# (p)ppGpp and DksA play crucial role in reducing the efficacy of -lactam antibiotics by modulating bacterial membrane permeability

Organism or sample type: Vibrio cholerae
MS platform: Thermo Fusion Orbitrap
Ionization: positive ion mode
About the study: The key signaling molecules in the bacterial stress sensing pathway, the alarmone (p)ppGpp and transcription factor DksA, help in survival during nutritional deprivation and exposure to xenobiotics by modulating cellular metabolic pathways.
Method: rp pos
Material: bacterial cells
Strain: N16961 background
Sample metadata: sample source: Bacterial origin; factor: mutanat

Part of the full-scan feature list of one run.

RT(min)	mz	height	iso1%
10.98	694.9580	1.9e4	-
10.98	445.1706	1.7e4	-
10.98	683.7158	1.3e4	-
10.98	693.3174	1.3e4	-
10.98	373.7628	1.1e4	-
11.01	186.0042	2.7e4	-
11.01	376.1741	2.5e4	-
11.01	358.7011	1.7e4	-
11.01	344.2255	1.6e4	-
11.01	682.4559	1.5e4	71
11.01	702.4437	9.1e3	-
11.01	736.8420	9.0e3	-
11.04	627.4676	2.1e4	-
11.04	737.4970	1.7e4	-
11.04	681.4491	1.2e4	-
11.04	758.5694	1.2e4	-
11.04	997.1600	1.2e4	-
11.04	289.2163	8.3e3	-
11.04	403.1277	7.3e3	-
11.07	219.1744	2.9e4	-
11.07	242.2479	1.6e4	-
11.07	340.3940	1.1e4	-
11.10	382.4409	2.5e4	-
11.10	365.7386	2.5e4	42
11.10	647.4652	2.0e4	-
11.10	397.1722	1.4e4	-
11.10	952.6330	9.3e3	-
11.10	985.1601	8.2e3	-
11.10	750.7330	8.0e3	-
11.10	477.3188	8.0e3	-
11.10	940.6396	7.6e3	-
11.10	413.2210	6.3e3	-
11.13	567.4984	2.3e4	40
11.13	648.4684	1.6e4	-
11.13	669.4466	8.9e3	-
11.15	422.2943	2.8e4	-
11.15	321.3153	2.2e4	-
11.15	852.7471	1.9e4	-
11.15	386.2263	1.1e4	-
11.15	257.1360	8.5e3	-
11.15	120.9806	8.2e3	-
11.15	205.1951	6.2e3	-
11.18	336.3109	2.9e4	-
11.18	821.5283	1.5e4	-
11.18	483.4555	1.5e4	-
11.18	273.2213	1.2e4	-
11.18	986.4031	1.2e4	-
11.18	102.0996	1.1e4	-
11.18	996.6587	9.2e3	-
11.18	700.5989	8.0e3	-
11.21	522.3558	2.6e4	-
11.21	712.4788	1.7e4	-
11.21	713.9929	9.8e3	-
11.21	975.3944	8.5e3	-
11.21	393.2977	7.6e3	-
11.21	313.1986	7.4e3	-
11.24	283.2031	2.2e4	-
11.24	326.3418	2.1e4	-
11.24	707.4648	1.8e4	87
11.24	364.7252	1.0e4	-
11.27	682.4417	2.7e4	-
11.27	337.7072	2.4e4	-
11.27	734.5336	2.2e4	46
11.27	553.3690	1.7e4	-
11.27	722.1670	1.3e4	-
11.27	986.1530	1.2e4	-
11.27	984.6665	1.1e4	-
11.27	708.5167	9.8e3	-
11.27	721.5771	9.0e3	-
11.27	155.1067	6.6e3	-
11.30	540.5352	2.2e4	-
11.30	594.5178	1.0e4	-
11.30	365.2324	9.1e3	-
11.30	729.4668	7.8e3	-
11.30	772.4427	7.4e3	-
11.33	539.4015	2.5e4	-
11.33	751.5178	2.2e4	39
11.33	641.4835	2.1e4	-
11.33	350.3265	1.6e4	-
11.33	560.4706	1.4e4	-
11.33	333.3000	1.1e4	-
11.33	604.5384	1.1e4	-
11.33	495.4409	1.0e4	-
11.33	277.1798	7.8e3	-
11.36	452.3582	3.0e4	-
11.36	749.5338	2.9e4	-
11.36	587.4647	2.2e4	49
11.36	299.2007	1.9e4	-
11.36	508.5454	1.7e4	-
11.36	699.5953	1.4e4	-
11.36	588.5023	1.2e4	-
11.36	998.6481	1.1e4	-
11.36	565.4827	1.0e4	-
11.36	353.2298	1.0e4	-
11.36	120.9806	9.9e3	-
11.36	720.1807	9.3e3	-
11.36	428.8023	8.3e3	-
11.36	648.4866	7.8e3	-
11.36	922.1178	7.1e3	-
11.39	593.5143	2.3e4	-
11.39	582.5093	2.2e4	-
11.39	339.2894	1.9e4	-
11.39	834.5487	1.4e4	-
11.39	721.8325	1.3e4	-
11.39	259.0665	1.2e4	-
11.39	443.2141	1.2e4	-
11.39	722.9891	1.1e4	-
11.39	338.2089	1.0e4	-
11.39	997.4094	9.6e3	-
11.39	293.1748	8.0e3	-
11.42	749.5155	3.0e4	-
11.42	356.3160	2.3e4	-
11.42	385.1784	2.1e4	-
11.42	351.2506	1.9e4	-
11.42	726.5041	1.8e4	-
11.42	310.3105	1.5e4	-
11.42	723.9694	1.4e4	-
11.42	285.2214	1.2e4	-
11.42	480.5505	1.2e4	-
11.42	984.9137	1.1e4	-
11.42	985.9039	9.7e3	-
11.42	763.4496	9.3e3	-
11.42	319.0333	6.8e3	-
11.45	368.4252	2.3e4	-
11.45	482.9539	2.2e4	-
11.45	370.7581	1.4e4	-
11.45	75.0442	1.2e4	-
11.45	202.0331	7.0e3	-
11.48	275.2370	2.5e4	-
11.48	434.3242	1.6e4	-
11.48	508.5818	1.5e4	-
11.48	581.9044	1.4e4	-
11.48	673.4803	1.0e4	-
11.48	710.9611	9.4e3	-
11.51	694.4568	2.0e4	-
11.51	358.7011	1.3e4	-
11.51	986.6549	1.1e4	-
11.54	750.5372	1.6e4	-
11.54	722.4857	1.6e4	-
11.54	493.8517	1.4e4	-
11.54	496.3297	9.5e3	-
11.54	427.3031	9.1e3	-
11.54	411.1878	7.6e3	-
11.57	511.3031	2.5e4	-
11.57	344.2619	2.3e4	-
11.57	721.4805	2.0e4	130
11.57	681.4486	1.8e4	92
11.57	686.4638	1.7e4	-
11.57	721.5460	1.5e4	-
11.57	533.2851	1.4e4	-
11.57	754.4994	1.3e4	-
11.57	565.5666	1.2e4	-
11.57	706.4398	8.1e3	-
11.57	697.4926	6.3e3	-
11.60	700.4840	2.1e4	84
11.60	371.7386	1.7e4	-
11.60	730.5007	1.3e4	-
11.60	660.5775	8.9e3	-
11.63	710.4968	2.7e4	-
11.63	385.7355	1.4e4	-
11.63	449.3604	8.4e3	-
11.66	736.9778	2.3e4	-
11.66	711.4568	1.4e4	-
11.66	721.6462	1.2e4	211
11.66	638.5719	8.9e3	-
11.66	746.4279	8.9e3	-
11.66	341.3051	8.2e3	-
11.69	737.9839	2.2e4	-
11.69	382.3318	1.4e4	-
11.69	743.9826	1.4e4	-
11.69	399.3470	1.2e4	-
11.69	704.4872	8.3e3	-
11.69	847.5288	6.9e3	-
11.72	348.3109	2.5e4	-
11.72	464.3734	1.8e4	-
11.72	552.3529	1.5e4	-
11.72	391.7542	1.4e4	-
11.72	751.4953	1.3e4	72
11.72	371.2497	1.1e4	-
11.72	130.9640	1.0e4	-
11.72	214.1131	6.3e3	-
11.75	287.2370	2.2e4	-
11.75	748.5201	2.2e4	-
11.75	429.2401	2.0e4	-
11.75	475.2367	1.9e4	-
11.75	168.9803	1.7e4	-
11.75	729.4930	9.2e3	69
11.75	724.4713	9.1e3	-
11.75	401.1671	8.5e3	-
11.75	495.4408	7.7e3	-
11.75	163.0390	7.5e3	-
11.78	589.4289	3.0e4	39
11.78	728.0089	2.8e4	87
11.78	416.7455	2.7e4	43
11.78	270.2792	2.4e4	-
11.78	678.5067	2.4e4	46
11.78	633.4550	1.9e4	-
11.78	672.5260	1.8e4	-
11.78	737.4792	1.8e4	-
11.78	677.4815	1.2e4	-
11.78	388.3424	9.1e3	-
11.78	716.7634	9.0e3	-
11.78	421.3292	8.3e3	-
11.78	738.9886	7.9e3	-
11.78	747.4804	7.5e3	-
11.78	423.7620	7.4e3	-
11.81	733.4324	2.6e4	41
11.81	759.4484	2.6e4	49
11.81	628.4994	2.5e4	-
11.81	379.7349	2.3e4	56
11.81	724.9773	2.2e4	86
11.81	386.2263	2.1e4	57
11.81	391.3419	1.9e4	-
11.81	523.4205	1.9e4	-
11.81	134.9587	1.8e4	-
11.81	370.7482	1.6e4	-
11.81	784.4978	1.5e4	-
11.81	567.4468	1.3e4	-
11.81	750.9930	1.0e4	-
11.81	816.4473	9.9e3	-
11.81	787.4810	9.8e3	-
11.81	233.0768	7.9e3	-
11.84	479.3944	2.6e4	-
11.84	408.3685	2.3e4	-
11.84	435.3682	2.1e4	-
11.84	369.2977	1.8e4	-
11.84	846.5256	1.6e4	-
11.84	340.3576	1.5e4	-
11.84	725.9818	1.1e4	-
11.84	175.9852	9.5e3	-
11.84	365.1055	8.6e3	-
11.84	407.3327	7.2e3	-
11.84	202.0331	6.8e3	-
11.86	419.7147	2.5e4	35
11.86	785.4630	1.8e4	75
11.86	152.9693	1.7e4	-
11.86	731.4163	1.7e4	64
11.86	103.0067	1.6e4	-
11.86	824.4417	1.5e4	46
11.86	180.9842	1.5e4	-
11.86	822.4570	1.2e4	-
11.86	415.1827	1.1e4	-
11.86	772.4589	8.3e3	133
11.89	817.4661	2.9e4	47
11.89	153.0071	1.7e4	-
11.89	779.4384	1.4e4	51
11.89	414.7003	1.4e4	-
11.89	194.9999	1.3e4	-
11.89	823.4827	1.3e4	-
11.89	153.0054	1.3e4	-
11.89	839.4476	1.2e4	-
11.89	739.4504	1.1e4	-
11.89	317.1273	8.7e3	-
11.89	763.4492	8.3e3	-
11.89	217.0384	8.0e3	-
11.89	371.1629	7.3e3	-
11.89	207.0628	6.5e3	-
11.89	765.4658	6.1e3	-
11.92	812.4282	1.1e4	-
11.92	88.9527	1.0e4	-
11.92	203.0591	6.0e3	-
11.95	144.9482	2.5e4	-
11.95	255.0588	2.5e4	-
11.95	664.4930	2.3e4	44
11.95	285.1912	1.8e4	-
11.95	136.0044	1.4e4	-
11.95	442.3010	1.1e4	-
11.95	301.1326	1.1e4	-
11.95	357.1472	9.3e3	-
11.95	845.4640	8.1e3	-
11.98	125.9863	3.0e4	-
11.98	393.2977	1.9e4	36
11.98	167.0227	1.6e4	-
11.98	166.0023	1.3e4	-
11.98	143.9969	1.3e4	-
11.98	138.9894	1.3e4	-
11.98	120.0198	1.1e4	-
11.98	234.0972	1.0e4	-
11.98	219.0540	1.0e4	-
11.98	199.0941	8.9e3	-
11.98	137.0295	7.6e3	-
11.98	136.9542	6.9e3	-
11.98	197.1149	5.6e3	-
12.01	359.2106	2.7e4	21
12.01	70.9806	2.3e4	-
12.01	177.0071	2.1e4	-
12.01	345.1950	1.9e4	-
12.01	160.9600	1.7e4	-
12.01	158.0125	1.2e4	-
12.01	105.0398	1.2e4	-
12.01	102.0093	9.1e3	-
12.01	246.9438	8.2e3	-
12.01	181.0020	8.1e3	-
12.01	131.0017	5.9e3	-
12.01	655.7510	5.7e3	-
12.01	169.9373	5.6e3	-
12.01	226.1590	5.4e3	-
12.01	163.9876	5.2e3	-
12.01	198.0373	4.8e3	-
12.04	158.9631	2.7e4	-
12.04	120.9788	2.5e4	-
12.04	144.9809	2.4e4	-
12.04	176.9744	1.8e4	-
12.04	151.0452	1.4e4	-
12.04	71.9520	1.4e4	-
12.04	240.1651	1.4e4	-
12.04	277.0959	1.2e4	-
12.04	162.9588	1.1e4	-
12.04	371.1741	8.2e3	-
12.04	318.1588	7.5e3	-
12.04	197.0178	7.0e3	-
12.04	281.9446	7.0e3	-
12.04	133.9761	6.8e3	-
12.04	656.3240	6.7e3	-
12.04	151.9867	6.6e3	-
12.04	325.1353	6.2e3	-
12.04	81.0171	5.9e3	-
12.04	173.0785	5.5e3	-
12.04	162.9499	5.3e3	-
12.04	185.0801	5.0e3	-
12.04	237.1461	5.0e3	-
12.07	174.9756	2.2e4	-
12.07	642.7437	9.3e3	87
12.07	325.1776	9.2e3	-
12.07	263.9340	8.4e3	-
12.07	285.9315	6.7e3	-
12.07	192.0084	6.4e3	-
12.07	232.9282	6.1e3	-
12.07	256.0792	5.9e3	-
12.07	120.0268	5.7e3	-
12.10	157.0836	2.8e4	-
12.10	103.0068	1.5e4	-
12.10	140.0319	1.3e4	-
12.10	167.1066	9.6e3	-
12.10	154.9647	7.1e3	-
12.10	302.1445	7.0e3	-
12.10	244.8861	6.4e3	-
12.10	85.9632	6.1e3	-
12.10	295.2245	6.1e3	-
12.10	228.0842	5.6e3	-
12.10	151.0748	5.0e3	-
12.10	90.9768	4.9e3	-
12.10	139.0503	3.8e3	-
12.13	121.0174	8.7e3	-
12.13	269.2083	5.9e3	-
12.13	355.2821	5.6e3	-
12.13	271.1306	5.4e3	-
12.13	253.2526	5.3e3	-
12.13	271.0328	5.3e3	-
12.16	148.9758	3.0e4	-
12.16	313.2140	2.3e4	20
12.16	299.1983	1.3e4	-
12.16	398.2414	1.1e4	-
12.16	313.1986	7.9e3	-
12.16	319.1418	6.0e3	-
12.16	171.1014	5.9e3	-
12.16	142.0350	5.4e3	-
12.16	142.9184	4.8e3	-
12.16	191.9347	4.6e3	-
12.19	237.1824	9.2e3	-
12.19	277.2138	5.4e3	-
12.19	327.1322	4.3e3	-
12.19	123.9408	4.3e3	-
12.19	185.0808	4.3e3	-
12.19	161.9696	3.8e3	-
12.22	129.0303	2.2e4	-
12.22	159.9823	1.2e4	-
12.22	80.9480	1.1e4	-
12.22	128.1071	5.8e3	-
12.22	256.1755	3.7e3	-
12.25	113.0190	1.3e4	-
12.25	241.2049	9.3e3	-
12.25	219.0275	9.2e3	-
12.25	255.1357	6.4e3	-
12.25	457.2715	5.6e3	-
12.25	200.0320	5.1e3	-
12.25	483.0760	5.1e3	-
12.25	118.0945	4.2e3	-
12.28	107.9669	2.0e4	-
12.28	123.0034	1.9e4	-
12.28	216.1287	6.1e3	-
12.28	594.1579	4.5e3	-
12.28	235.1904	4.0e3	-
12.31	194.1176	1.9e4	-
12.31	205.0119	1.4e4	-
12.31	105.0034	3.7e3	-
12.34	477.1464	2.8e4	30
12.34	255.1721	2.2e4	-
12.34	137.0767	4.8e3	-
12.34	352.2824	4.4e3	-
12.37	280.0967	5.0e3	-
12.37	315.1567	4.0e3	-
12.37	203.1278	3.8e3	-
12.37	175.1482	3.2e3	-
12.37	617.1948	3.2e3	-
12.40	136.9896	1.5e4	-
12.40	376.2596	1.1e4	-
12.40	577.9668	6.3e3	-
12.40	192.9444	4.1e3	-
12.40	115.0867	3.8e3	-
